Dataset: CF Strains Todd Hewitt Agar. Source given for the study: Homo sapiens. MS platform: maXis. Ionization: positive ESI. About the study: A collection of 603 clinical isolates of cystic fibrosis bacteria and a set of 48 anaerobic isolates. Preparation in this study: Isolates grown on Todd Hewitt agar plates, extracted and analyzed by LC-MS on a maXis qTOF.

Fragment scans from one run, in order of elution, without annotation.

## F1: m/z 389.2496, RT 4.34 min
389.249 = 100 | 387.234 = 5 | 385.975 = 5 | 385.066 = 11 | 355.043 = 6 | 334.069 = 6 | 333.058 = 7 | 332.226 = 7 | 331.176 = 5 | 321.288 = 9 | 307.060 = 6 | 279.067 = 4 | 271.141 = 7 | 268.867 = 6 | 266.993 = 10 | 258.010 = 12 | 254.925 = 8 | 253.091 = 9 | 230.048 = 9 | 186.093 = 7 | 149.021 = 37 | 140.986 = 11 | 119.965 = 5 | 101.023 = 11 | 92.049 = 11 | 47.965 = 12.

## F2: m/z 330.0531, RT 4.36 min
325.101 = 44 | 316.697 = 45 | 313.077 = 37 | 311.076 = 86 | 271.144 = 38 | 267.035 = 63 | 245.102 = 46 | 239.991 = 44 | 233.027 = 43 | 231.997 = 34 | 230.111 = 46 | 230.084 = 41 | 230.048 = 40 | 220.040 = 44 | 218.013 = 35 | 217.019 = 41 | 214.077 = 45 | 212.031 = 72 | 202.030 = 41 | 189.014 = 39 | 170.056 = 59 | 161.111 = 39 | 157.072 = 44 | 156.077 = 75 | 156.011 = 100 | 155.826 = 44 | 127.049 = 50 | 92.052 = 64.

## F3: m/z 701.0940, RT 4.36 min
678.068 = 4 | 663.089 = 3 | 661.101 = 4 | 660.091 = 3 | 659.091 = 9 | 513.707 = 5 | 513.568 = 4 | 498.960 = 3 | 391.202 = 4 | 391.171 = 3 | 385.044 = 10 | 358.104 = 3 | 357.829 = 3 | 357.044 = 11 | 356.048 = 19 | 355.164 = 3 | 355.043 = 100 | 349.023 = 4 | 348.790 = 4 | 335.064 = 5 | 334.059 = 5 | 333.063 = 67 | 260.055 = 3 | 156.016 = 4.

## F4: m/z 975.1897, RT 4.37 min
665.114 = 5 | 659.098 = 5 | 357.044 = 11 | 356.046 = 28 | 355.044 = 100 | 333.061 = 12 | 311.078 = 4.

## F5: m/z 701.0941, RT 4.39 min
685.089 = 10 | 681.216 = 10 | 681.071 = 8 | 659.089 = 11 | 629.049 = 8 | 577.213 = 8 | 553.009 = 8 | 552.000 = 8 | 548.991 = 7 | 427.143 = 8 | 410.964 = 9 | 390.251 = 8 | 386.041 = 10 | 385.209 = 10 | 370.235 = 7 | 357.039 = 11 | 356.043 = 37 | 355.043 = 100 | 336.070 = 9 | 335.986 = 9 | 335.057 = 8 | 334.066 = 13 | 333.061 = 92 | 318.677 = 8 | 311.191 = 10 | 299.705 = 9 | 287.798 = 8 | 64.073 = 10.

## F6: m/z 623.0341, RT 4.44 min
623.037 = 90 | 540.011 = 100 | 528.123 = 61 | 511.215 = 50 | 492.971 = 64 | 486.999 = 72 | 475.994 = 60 | 472.989 = 51 | 465.960 = 89 | 445.803 = 56 | 445.526 = 62 | 422.960 = 91 | 415.973 = 100 | 410.948 = 79 | 394.983 = 50 | 389.895 = 51 | 384.029 = 64 | 368.921 = 64 | 366.048 = 59 | 335.080 = 55 | 320.754 = 57 | 297.909 = 79 | 269.925 = 51 | 267.052 = 65 | 246.912 = 76 | 242.146 = 69 | 226.163 = 55 | 206.968 = 56.

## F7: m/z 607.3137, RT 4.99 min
555.024 = 7 | 521.026 = 7 | 508.206 = 8 | 500.029 = 8 | 454.871 = 8 | 441.041 = 7 | 405.284 = 8 | 404.972 = 8 | 369.978 = 8 | 290.105 = 7 | 283.095 = 8 | 279.194 = 20 | 278.188 = 100 | 272.867 = 11 | 265.218 = 8 | 255.960 = 8 | 255.931 = 8 | 233.131 = 15 | 205.112 = 7 | 202.038 = 8 | 179.084 = 9 | 164.928 = 7 | 153.889 = 7 | 148.184 = 7 | 140.066 = 8 | 133.083 = 11 | 117.066 = 7 | 105.069 = 10.

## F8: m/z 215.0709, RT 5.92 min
213.247 = 17 | 213.110 = 21 | 212.106 = 100 | 197.926 = 18 | 189.080 = 16 | 184.113 = 53 | 169.083 = 20 | 168.139 = 15 | 165.046 = 19 | 156.082 = 23 | 155.026 = 27 | 154.939 = 18 | 118.920 = 32 | 104.914 = 16 | 104.063 = 14 | 84.999 = 20 | 81.072 = 30.

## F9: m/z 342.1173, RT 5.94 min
342.117 = 24 | 335.096 = 9 | 334.095 = 11 | 333.113 = 26 | 331.820 = 4 | 330.028 = 5 | 329.103 = 4 | 328.102 = 26 | 319.203 = 4 | 319.096 = 12 | 316.083 = 12 | 315.087 = 5 | 314.373 = 5 | 314.083 = 37 | 305.083 = 6 | 299.074 = 4 | 298.075 = 8 | 294.100 = 6 | 277.098 = 4 | 276.088 = 8 | 270.101 = 7 | 269.100 = 20 | 268.096 = 100 | 258.079 = 13 | 242.117 = 4 | 240.071 = 4 | 212.106 = 12 | 159.102 = 4.

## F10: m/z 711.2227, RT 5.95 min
711.221 = 3 | 418.107 = 6 | 417.107 = 16 | 416.102 = 100 | 400.095 = 5 | 399.096 = 17 | 398.091 = 57 | 337.128 = 5 | 336.119 = 14 | 315.143 = 6 | 314.137 = 48 | 286.103 = 4 | 269.096 = 4 | 268.097 = 49.

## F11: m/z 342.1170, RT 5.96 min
342.115 = 25 | 334.095 = 13 | 333.113 = 10 | 328.099 = 23 | 319.097 = 5 | 316.112 = 3 | 316.080 = 11 | 314.135 = 4 | 314.083 = 17 | 313.091 = 4 | 305.081 = 3 | 304.120 = 4 | 301.084 = 3 | 294.098 = 9 | 286.108 = 5 | 276.089 = 15 | 276.023 = 4 | 270.101 = 3 | 269.096 = 15 | 268.144 = 5 | 268.096 = 100 | 258.074 = 8 | 241.080 = 4 | 215.849 = 4 | 212.106 = 4 | 184.054 = 4 | 174.092 = 3 | 101.065 = 3.

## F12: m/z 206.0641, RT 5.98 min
197.115 = 35 | 192.877 = 28 | 188.242 = 51 | 187.076 = 18 | 185.110 = 35 | 184.114 = 100 | 168.079 = 22 | 156.077 = 31 | 151.000 = 36 | 141.972 = 32 | 141.071 = 30 | 118.071 = 44 | 97.995 = 33 | 85.092 = 37.

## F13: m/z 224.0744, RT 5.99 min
224.075 = 14 | 213.115 = 15 | 212.107 = 65 | 210.065 = 17 | 204.061 = 12 | 190.046 = 19 | 185.906 = 10 | 185.112 = 12 | 184.112 = 100 | 182.998 = 10 | 170.095 = 15 | 167.060 = 12 | 166.972 = 13 | 160.106 = 12 | 159.069 = 12 | 157.107 = 13 | 157.017 = 11 | 152.035 = 17 | 134.934 = 12 | 131.976 = 12 | 131.866 = 9 | 131.010 = 13 | 116.964 = 18 | 113.963 = 11 | 108.094 = 11 | 98.974 = 8 | 97.988 = 13 | 82.986 = 16.

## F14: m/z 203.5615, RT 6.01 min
185.121 = 36 | 184.146 = 41 | 184.115 = 98 | 168.076 = 49 | 156.080 = 89 | 129.074 = 100 | 115.052 = 73 | 105.071 = 95 | 97.989 = 54 | 84.964 = 92 | 71.878 = 51.

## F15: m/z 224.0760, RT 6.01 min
213.111 = 62 | 212.145 = 26 | 212.108 = 100 | 210.057 = 26 | 206.097 = 17 | 196.108 = 16 | 190.052 = 23 | 184.115 = 41 | 183.855 = 17 | 183.098 = 18 | 181.207 = 23 | 181.033 = 20 | 179.059 = 16 | 176.145 = 23 | 168.079 = 16 | 167.021 = 21 | 165.072 = 26 | 157.174 = 19 | 156.090 = 14 | 149.011 = 17 | 145.022 = 29 | 116.005 = 21 | 113.966 = 30 | 107.049 = 24 | 98.003 = 19 | 97.987 = 19 | 94.068 = 24 | 79.028 = 16.

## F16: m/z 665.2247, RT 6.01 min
640.329 = 9 | 626.327 = 9 | 603.279 = 9 | 596.050 = 11 | 575.955 = 10 | 571.246 = 10 | 506.194 = 8 | 441.299 = 10 | 434.373 = 9 | 416.111 = 8 | 408.080 = 10 | 354.095 = 20 | 353.181 = 8 | 353.095 = 30 | 352.092 = 100 | 337.123 = 9 | 336.121 = 45 | 335.696 = 8 | 268.102 = 9 | 251.746 = 9 | 236.962 = 9 | 230.990 = 10 | 220.059 = 9 | 200.972 = 10 | 165.120 = 8 | 149.991 = 10 | 117.095 = 8 | 86.095 = 7.

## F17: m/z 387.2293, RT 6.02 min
331.216 = 6 | 314.374 = 4 | 314.133 = 7 | 313.201 = 5 | 287.111 = 4 | 286.107 = 16 | 269.099 = 17 | 268.096 = 100 | 267.909 = 6 | 252.990 = 5 | 242.917 = 4 | 240.102 = 5 | 223.059 = 5 | 214.986 = 6 | 212.107 = 16 | 198.086 = 5 | 196.107 = 7 | 196.021 = 7 | 192.094 = 5 | 184.119 = 5 | 176.031 = 5 | 162.918 = 5 | 157.085 = 8 | 156.018 = 4 | 133.070 = 5 | 131.001 = 10 | 107.014 = 5 | 81.944 = 4.

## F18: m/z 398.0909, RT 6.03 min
388.072 = 7 | 378.083 = 11 | 370.054 = 8 | 338.309 = 7 | 337.121 = 11 | 336.120 = 37 | 335.100 = 9 | 334.094 = 23 | 317.084 = 9 | 316.085 = 21 | 311.024 = 8 | 298.081 = 8 | 294.107 = 9 | 288.091 = 7 | 286.111 = 12 | 280.994 = 9 | 280.061 = 11 | 276.090 = 11 | 275.879 = 7 | 268.097 = 100 | 268.050 = 9 | 258.079 = 9 | 240.069 = 10 | 230.809 = 7 | 212.107 = 8 | 147.113 = 8 | 136.932 = 7 | 119.122 = 8.

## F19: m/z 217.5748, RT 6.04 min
213.115 = 20 | 212.134 = 19 | 212.107 = 100 | 202.053 = 27 | 201.113 = 17 | 191.095 = 21 | 190.148 = 22 | 190.123 = 16 | 190.088 = 43 | 189.048 = 26 | 186.113 = 26 | 184.111 = 34 | 180.905 = 24 | 173.077 = 19 | 172.217 = 18 | 172.121 = 29 | 168.092 = 25 | 167.070 = 23 | 162.092 = 32 | 157.092 = 19 | 141.974 = 23 | 130.998 = 26 | 97.993 = 31 | 96.049 = 27 | 85.007 = 35 | 82.984 = 23 | 78.114 = 19.

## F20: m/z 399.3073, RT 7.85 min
399.306 = 100 | 396.153 = 6 | 367.990 = 11 | 346.718 = 5 | 328.230 = 6 | 313.000 = 7 | 312.294 = 12 | 311.293 = 7 | 296.297 = 9 | 278.874 = 9 | 270.104 = 7 | 267.825 = 10 | 238.034 = 10 | 218.951 = 6 | 164.918 = 7 | 124.996 = 11.

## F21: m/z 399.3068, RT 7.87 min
399.306 = 100 | 396.453 = 7 | 381.787 = 8 | 380.231 = 7 | 358.909 = 7 | 358.130 = 9 | 357.148 = 11 | 355.422 = 9 | 340.362 = 14 | 315.110 = 10 | 311.300 = 8 | 310.304 = 9 | 270.980 = 5 | 268.179 = 10 | 259.135 = 6 | 252.064 = 9 | 210.143 = 9 | 208.983 = 8 | 144.152 = 7 | 136.936 = 7 | 132.081 = 11.

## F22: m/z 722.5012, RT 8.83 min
720.443 = 4 | 689.822 = 4 | 686.435 = 11 | 685.568 = 5 | 685.432 = 100 | 664.453 = 5 | 663.448 = 8 | 608.391 = 5 | 607.387 = 9 | 577.516 = 4 | 571.330 = 5 | 567.672 = 4 | 566.668 = 4 | 551.385 = 4 | 551.328 = 12 | 544.093 = 4 | 521.604 = 4 | 495.259 = 12 | 468.222 = 4 | 395.144 = 5 | 213.084 = 4 | 203.122 = 4 | 184.883 = 4 | 177.109 = 4 | 172.058 = 4 | 133.090 = 4 | 110.116 = 4 | 107.966 = 4.

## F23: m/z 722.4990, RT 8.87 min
703.429 = 5 | 686.439 = 24 | 685.534 = 4 | 685.435 = 100 | 683.500 = 5 | 674.188 = 4 | 664.455 = 8 | 663.550 = 5 | 663.440 = 8 | 648.398 = 4 | 608.388 = 7 | 607.392 = 11 | 596.142 = 4 | 555.571 = 4 | 552.333 = 7 | 551.332 = 17 | 550.993 = 4 | 495.270 = 11 | 482.972 = 4 | 439.202 = 5 | 438.284 = 4 | 341.303 = 5 | 340.011 = 4 | 334.928 = 5 | 292.924 = 4 | 200.133 = 5 | 186.118 = 5 | 136.061 = 4.

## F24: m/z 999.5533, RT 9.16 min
835.371 = 13 | 686.436 = 21 | 685.439 = 31 | 591.825 = 10 | 568.351 = 11 | 534.795 = 10 | 526.817 = 11 | 443.937 = 9 | 438.347 = 11 | 341.269 = 11 | 340.396 = 9 | 339.293 = 23 | 339.246 = 11 | 339.102 = 17 | 338.107 = 27 | 337.358 = 10 | 337.271 = 10 | 337.238 = 14 | 337.198 = 16 | 337.105 = 100 | 336.122 = 10 | 335.215 = 10 | 334.171 = 11 | 306.371 = 10 | 300.047 = 9 | 140.067 = 10 | 120.968 = 9 | 115.071 = 11.

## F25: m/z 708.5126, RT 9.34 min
698.299 = 13 | 665.446 = 13 | 664.448 = 29 | 663.455 = 100 | 611.402 = 14 | 609.391 = 14 | 608.391 = 50 | 607.393 = 88 | 591.492 = 14 | 570.995 = 14 | 567.267 = 14 | 564.514 = 23 | 553.330 = 24 | 552.331 = 27 | 551.329 = 66 | 538.642 = 14 | 537.486 = 27 | 496.279 = 23 | 495.340 = 15 | 495.270 = 44 | 413.270 = 13 | 407.290 = 14 | 360.249 = 13 | 311.294 = 13 | 175.131 = 15 | 170.100 = 16 | 117.093 = 14 | 113.092 = 13.

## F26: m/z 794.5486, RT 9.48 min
685.461 = 15 | 685.444 = 13 | 664.510 = 15 | 664.457 = 34 | 663.450 = 58 | 608.475 = 12 | 607.391 = 100 | 559.377 = 16 | 553.336 = 15 | 552.323 = 15 | 551.326 = 35 | 524.898 = 12 | 496.818 = 18 | 495.266 = 20 | 467.192 = 12 | 394.166 = 14 | 342.774 = 18 | 295.259 = 20 | 240.239 = 14 | 192.058 = 15 | 186.121 = 18 | 136.061 = 16 | 132.102 = 18 | 130.159 = 83 | 130.100 = 24 | 130.081 = 12 | 129.099 = 14 | 127.072 = 13.

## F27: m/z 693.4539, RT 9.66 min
693.456 = 100 | 691.646 = 6 | 691.546 = 10 | 691.459 = 10 | 691.302 = 9 | 690.434 = 10 | 608.376 = 8 | 607.374 = 6 | 583.933 = 6 | 551.516 = 7 | 551.489 = 7 | 505.345 = 27 | 495.264 = 8 | 449.192 = 6 | 437.208 = 7 | 417.376 = 5 | 413.320 = 7 | 329.246 = 10 | 327.337 = 5 | 301.156 = 6 | 284.809 = 6 | 238.225 = 6 | 211.092 = 6 | 181.086 = 8 | 173.149 = 6 | 127.145 = 6 | 108.088 = 9 | 86.984 = 6.

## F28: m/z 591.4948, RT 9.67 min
591.495 = 100 | 589.591 = 11 | 589.541 = 13 | 588.545 = 30 | 588.496 = 10 | 575.509 = 8 | 565.878 = 9 | 544.501 = 9 | 527.112 = 11 | 443.384 = 10 | 425.362 = 10 | 329.241 = 10 | 327.336 = 12 | 318.670 = 8 | 310.967 = 10 | 310.313 = 10 | 288.855 = 10 | 285.016 = 9 | 282.277 = 10 | 279.140 = 11 | 221.147 = 8 | 207.068 = 9 | 175.133 = 9 | 170.100 = 8 | 130.151 = 9 | 119.050 = 10 | 97.064 = 9 | 89.062 = 13.

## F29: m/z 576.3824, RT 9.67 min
576.380 = 100 | 574.507 = 18 | 574.427 = 32 | 573.675 = 14 | 573.546 = 21 | 573.451 = 32 | 573.187 = 12 | 570.328 = 12 | 530.097 = 13 | 516.387 = 13 | 487.336 = 14 | 385.362 = 16 | 377.365 = 15 | 362.761 = 19 | 360.311 = 12 | 332.291 = 16 | 317.213 = 14 | 282.257 = 14 | 280.257 = 12 | 277.213 = 18 | 275.119 = 16 | 240.189 = 18 | 210.108 = 21 | 188.100 = 12 | 184.883 = 12 | 166.090 = 16 | 141.160 = 17 | 115.075 = 17.

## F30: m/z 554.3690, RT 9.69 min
554.366 = 100 | 552.638 = 22 | 552.506 = 29 | 552.397 = 22 | 552.361 = 17 | 551.629 = 16 | 551.290 = 15 | 497.227 = 18 | 473.100 = 16 | 371.165 = 16 | 370.992 = 19 | 363.332 = 16 | 333.186 = 15 | 325.269 = 15 | 310.304 = 16 | 276.145 = 17 | 240.158 = 17 | 226.171 = 16 | 216.276 = 17 | 215.131 = 16 | 199.128 = 18 | 166.084 = 19 | 144.076 = 18 | 141.129 = 17 | 137.055 = 15 | 133.086 = 31 | 105.075 = 15 | 89.061 = 17.

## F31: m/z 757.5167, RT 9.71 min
757.516 = 100 | 755.034 = 15 | 754.514 = 15 | 753.502 = 13 | 633.624 = 12 | 617.533 = 18 | 607.380 = 12 | 593.415 = 15 | 589.075 = 13 | 496.839 = 12 | 429.181 = 15 | 418.294 = 16 | 357.291 = 13 | 341.011 = 12 | 331.226 = 12 | 284.804 = 12 | 273.185 = 22 | 256.155 = 12 | 247.252 = 14 | 233.173 = 15 | 221.106 = 13 | 215.146 = 24 | 186.122 = 38 | 175.134 = 28 | 135.991 = 16 | 118.093 = 14 | 117.092 = 31 | 95.061 = 14.

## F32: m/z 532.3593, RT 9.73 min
532.356 = 100 | 530.428 = 10 | 529.416 = 21 | 525.295 = 9 | 512.484 = 10 | 499.223 = 11 | 490.313 = 11 | 489.513 = 13 | 475.292 = 10 | 415.264 = 10 | 403.220 = 12 | 383.154 = 12 | 363.254 = 12 | 363.167 = 10 | 348.157 = 10 | 345.761 = 11 | 283.308 = 9 | 270.248 = 14 | 257.054 = 14 | 242.856 = 11 | 221.139 = 10 | 144.076 = 19 | 135.121 = 12 | 133.082 = 12 | 123.119 = 11 | 117.069 = 10 | 112.120 = 10 | 89.058 = 12.

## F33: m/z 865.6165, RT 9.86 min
865.617 = 100 | 863.695 = 17 | 862.702 = 13 | 862.656 = 13 | 709.402 = 13 | 670.649 = 13 | 511.079 = 12 | 490.038 = 13 | 477.351 = 14 | 473.415 = 18 | 448.269 = 12 | 441.264 = 13 | 389.336 = 14 | 376.322 = 14 | 289.196 = 12 | 271.055 = 15 | 234.179 = 16 | 233.173 = 14 | 205.170 = 15 | 201.109 = 27 | 201.071 = 25 | 200.134 = 23 | 199.128 = 35 | 177.116 = 17 | 173.911 = 15 | 166.156 = 14 | 115.073 = 13 | 83.089 = 23.

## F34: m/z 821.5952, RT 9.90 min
821.594 = 100 | 818.514 = 9 | 817.653 = 10 | 686.433 = 11 | 685.440 = 18 | 675.469 = 10 | 652.389 = 10 | 622.433 = 14 | 620.421 = 10 | 524.125 = 10 | 468.990 = 10 | 453.353 = 11 | 437.890 = 9 | 368.956 = 9 | 287.179 = 12 | 277.893 = 8 | 234.207 = 11 | 219.160 = 8 | 200.125 = 13 | 190.022 = 10 | 177.115 = 8 | 162.105 = 9 | 158.161 = 10 | 158.091 = 19 | 157.084 = 12 | 156.935 = 9 | 113.080 = 9 | 87.049 = 10.

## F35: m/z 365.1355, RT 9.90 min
361.748 = 45 | 320.146 = 100 | 285.282 = 94 | 247.760 = 39 | 235.911 = 45 | 213.012 = 70 | 203.052 = 61 | 184.168 = 52 | 183.186 = 92 | 167.145 = 84 | 166.162 = 83.

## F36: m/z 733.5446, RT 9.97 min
733.545 = 100 | 721.523 = 7 | 700.480 = 7 | 664.447 = 11 | 663.452 = 10 | 651.378 = 8 | 603.411 = 7 | 593.551 = 7 | 591.592 = 8 | 591.535 = 28 | 590.529 = 8 | 589.525 = 18 | 551.310 = 7 | 472.786 = 8 | 467.211 = 10 | 459.281 = 7 | 434.083 = 7 | 352.805 = 8 | 322.305 = 7 | 315.199 = 7 | 195.003 = 32 | 184.073 = 8 | 166.121 = 8 | 165.156 = 7 | 133.084 = 7 | 123.119 = 8 | 97.096 = 8 | 88.112 = 7.

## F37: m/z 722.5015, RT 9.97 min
719.466 = 3 | 688.494 = 3 | 686.550 = 4 | 686.440 = 21 | 685.436 = 100 | 675.711 = 3 | 664.451 = 9 | 663.451 = 9 | 661.964 = 3 | 608.387 = 5 | 607.391 = 20 | 553.328 = 3 | 552.422 = 4 | 552.329 = 9 | 551.327 = 14 | 509.115 = 4 | 495.266 = 14 | 468.327 = 3 | 365.212 = 4 | 239.248 = 4 | 233.171 = 4 | 213.116 = 3 | 200.130 = 3 | 199.094 = 3 | 164.006 = 3 | 117.091 = 3 | 99.114 = 3 | 87.046 = 4.

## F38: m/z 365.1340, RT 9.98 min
363.315 = 56 | 363.035 = 44 | 361.427 = 43 | 319.218 = 60 | 307.214 = 89 | 306.093 = 100 | 184.195 = 78 | 184.176 = 64 | 173.134 = 90 | 150.135 = 53 | 113.059 = 83 | 105.071 = 74 | 91.054 = 62 | 80.947 = 64.

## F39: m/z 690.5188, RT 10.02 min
690.523 = 76 | 688.610 = 14 | 688.510 = 12 | 688.442 = 36 | 687.443 = 100 | 687.120 = 15 | 686.436 = 65 | 568.820 = 11 | 551.636 = 11 | 551.496 = 18 | 550.484 = 18 | 549.490 = 16 | 505.308 = 11 | 505.125 = 12 | 495.259 = 11 | 399.110 = 14 | 337.103 = 14 | 330.847 = 11 | 255.227 = 13 | 175.130 = 11 | 163.149 = 13 | 131.087 = 14 | 109.099 = 15 | 107.962 = 11 | 105.071 = 12 | 101.063 = 14 | 90.978 = 12 | 81.068 = 15.

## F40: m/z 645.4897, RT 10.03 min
645.491 = 100 | 643.619 = 6 | 643.306 = 6 | 641.941 = 6 | 625.238 = 6 | 609.354 = 8 | 600.500 = 9 | 492.288 = 6 | 443.306 = 6 | 429.729 = 6 | 429.288 = 6 | 386.183 = 8 | 355.001 = 7 | 299.256 = 5 | 299.198 = 5 | 277.082 = 6 | 273.089 = 6 | 266.104 = 7 | 242.856 = 5 | 234.183 = 5 | 227.871 = 5 | 202.896 = 5 | 199.002 = 6 | 137.132 = 5 | 135.008 = 7 | 133.086 = 7 | 124.047 = 5 | 117.093 = 7.

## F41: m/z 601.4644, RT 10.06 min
601.465 = 100 | 599.476 = 7 | 599.420 = 8 | 598.503 = 7 | 585.396 = 8 | 559.297 = 8 | 555.543 = 6 | 518.337 = 8 | 489.578 = 8 | 463.183 = 8 | 456.435 = 8 | 437.224 = 7 | 433.375 = 6 | 416.204 = 7 | 394.987 = 7 | 381.808 = 6 | 371.223 = 6 | 354.251 = 7 | 339.234 = 7 | 289.741 = 9 | 284.188 = 8 | 255.056 = 6 | 211.133 = 8 | 199.125 = 7 | 183.023 = 6 | 174.046 = 6 | 155.140 = 6 | 105.071 = 11.

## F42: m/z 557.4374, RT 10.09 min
557.435 = 100 | 555.428 = 5 | 554.881 = 6 | 554.581 = 6 | 537.764 = 5 | 515.403 = 5 | 515.322 = 5 | 501.418 = 6 | 452.979 = 6 | 435.450 = 5 | 395.290 = 5 | 390.346 = 6 | 371.246 = 9 | 358.140 = 7 | 333.190 = 6 | 317.065 = 5 | 313.271 = 7 | 312.304 = 6 | 311.360 = 9 | 284.811 = 8 | 283.263 = 7 | 242.279 = 7 | 241.142 = 6 | 219.104 = 5 | 184.883 = 6 | 177.111 = 6 | 171.089 = 6 | 132.104 = 6.

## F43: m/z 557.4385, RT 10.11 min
557.440 = 100 | 555.421 = 24 | 554.868 = 7 | 531.339 = 7 | 515.052 = 6 | 481.827 = 9 | 471.304 = 7 | 463.388 = 6 | 460.367 = 6 | 459.387 = 7 | 454.703 = 6 | 443.305 = 6 | 413.277 = 6 | 406.399 = 6 | 382.772 = 6 | 359.139 = 7 | 325.323 = 7 | 318.277 = 10 | 296.261 = 6 | 293.128 = 8 | 285.839 = 6 | 255.227 = 6 | 221.112 = 7 | 194.021 = 7 | 165.951 = 6 | 139.078 = 7 | 119.080 = 7 | 102.063 = 10.

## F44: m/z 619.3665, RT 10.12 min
619.366 = 100 | 617.591 = 24 | 617.464 = 39 | 617.405 = 18 | 616.572 = 34 | 574.381 = 16 | 573.354 = 20 | 527.967 = 19 | 527.469 = 18 | 527.342 = 15 | 507.357 = 14 | 491.444 = 17 | 480.280 = 19 | 451.344 = 16 | 415.267 = 18 | 371.166 = 16 | 369.960 = 16 | 351.954 = 16 | 344.771 = 19 | 301.167 = 16 | 291.962 = 15 | 281.123 = 13 | 242.174 = 14 | 230.283 = 17 | 199.091 = 19 | 181.943 = 19 | 154.015 = 13 | 120.905 = 16.

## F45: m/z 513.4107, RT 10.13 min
513.413 = 100 | 511.399 = 4 | 475.313 = 5 | 466.487 = 4 | 465.946 = 4 | 456.982 = 5 | 373.133 = 5 | 371.164 = 5 | 349.121 = 4 | 311.283 = 5 | 286.276 = 4 | 284.255 = 5 | 283.259 = 8 | 273.877 = 4 | 256.264 = 11 | 256.165 = 5 | 242.827 = 4 | 231.788 = 6 | 229.180 = 5 | 227.172 = 5 | 200.876 = 4 | 192.088 = 4 | 163.151 = 4 | 161.015 = 5 | 158.160 = 6 | 149.028 = 5 | 95.083 = 6 | 86.102 = 4.

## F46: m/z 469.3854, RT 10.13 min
469.385 = 100 | 466.811 = 8 | 454.364 = 7 | 420.330 = 7 | 414.348 = 7 | 403.392 = 7 | 375.417 = 7 | 355.065 = 7 | 343.233 = 7 | 311.090 = 9 | 305.085 = 9 | 300.095 = 7 | 290.130 = 9 | 246.228 = 7 | 242.954 = 9 | 240.146 = 7 | 235.962 = 7 | 230.250 = 9 | 227.079 = 11 | 224.943 = 7 | 199.144 = 7 | 199.116 = 8 | 198.961 = 20 | 176.071 = 7 | 155.110 = 7 | 148.946 = 11 | 133.084 = 8 | 83.093 = 7.

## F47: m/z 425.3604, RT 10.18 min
425.358 = 100 | 400.188 = 8 | 387.219 = 6 | 385.187 = 9 | 381.323 = 6 | 381.292 = 6 | 379.214 = 6 | 372.335 = 10 | 365.250 = 12 | 361.275 = 9 | 341.042 = 7 | 327.274 = 12 | 307.151 = 7 | 295.126 = 7 | 290.144 = 6 | 247.228 = 12 | 242.289 = 6 | 221.056 = 7 | 210.908 = 6 | 205.119 = 11 | 201.093 = 12 | 198.097 = 8 | 187.169 = 7 | 137.130 = 10 | 133.111 = 7 | 116.112 = 6 | 91.056 = 10 | 88.110 = 8.

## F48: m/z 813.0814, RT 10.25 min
795.534 = 27 | 748.494 = 43 | 739.562 = 31 | 620.411 = 29 | 605.396 = 25 | 575.044 = 26 | 563.368 = 28 | 495.429 = 27 | 488.884 = 26 | 407.306 = 29 | 360.251 = 32 | 345.736 = 30 | 311.228 = 26 | 302.209 = 30 | 273.178 = 28 | 244.161 = 100 | 233.179 = 81 | 215.139 = 32 | 205.057 = 26 | 200.122 = 33 | 186.122 = 61 | 176.138 = 46 | 175.134 = 73 | 157.122 = 33 | 145.082 = 31 | 145.066 = 25 | 117.093 = 63 | 86.951 = 31.

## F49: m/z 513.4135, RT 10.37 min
513.412 = 100 | 511.386 = 40 | 499.418 = 40 | 474.273 = 44 | 470.376 = 33 | 469.312 = 34 | 455.411 = 40 | 431.010 = 35 | 386.182 = 36 | 380.728 = 42 | 371.161 = 42 | 355.348 = 50 | 341.001 = 38 | 331.332 = 43 | 301.081 = 40 | 283.257 = 89 | 274.282 = 29 | 256.262 = 64 | 228.234 = 29 | 216.920 = 40 | 202.053 = 32 | 198.869 = 30 | 185.890 = 49 | 184.924 = 38 | 184.891 = 31 | 179.099 = 35 | 176.068 = 41 | 115.077 = 41.

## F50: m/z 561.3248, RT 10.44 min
561.319 = 100 | 559.571 = 20 | 559.562 = 12 | 559.517 = 52 | 559.436 = 27 | 559.376 = 59 | 558.586 = 19 | 558.515 = 12 | 558.447 = 21 | 530.380 = 12 | 515.307 = 20 | 504.985 = 11 | 471.238 = 10 | 461.394 = 10 | 405.220 = 14 | 345.087 = 10 | 317.326 = 15 | 310.301 = 14 | 284.821 = 11 | 282.290 = 12 | 268.814 = 11 | 254.068 = 12 | 176.068 = 12 | 172.102 = 12 | 170.126 = 11 | 137.055 = 12 | 84.046 = 13 | 80.948 = 13.

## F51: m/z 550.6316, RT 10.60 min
550.630 = 100 | 548.511 = 7 | 547.430 = 7 | 547.347 = 14 | 510.866 = 9 | 459.299 = 9 | 383.139 = 8 | 337.235 = 7 | 336.236 = 9 | 310.324 = 7 | 297.262 = 9 | 282.282 = 8 | 261.124 = 7 | 255.231 = 7 | 242.955 = 8 | 230.070 = 8 | 217.117 = 10 | 212.146 = 8 | 180.985 = 9 | 176.071 = 8 | 172.119 = 9 | 163.061 = 7 | 145.090 = 9 | 133.084 = 8 | 132.125 = 8 | 120.087 = 9 | 113.135 = 7 | 85.102 = 10.
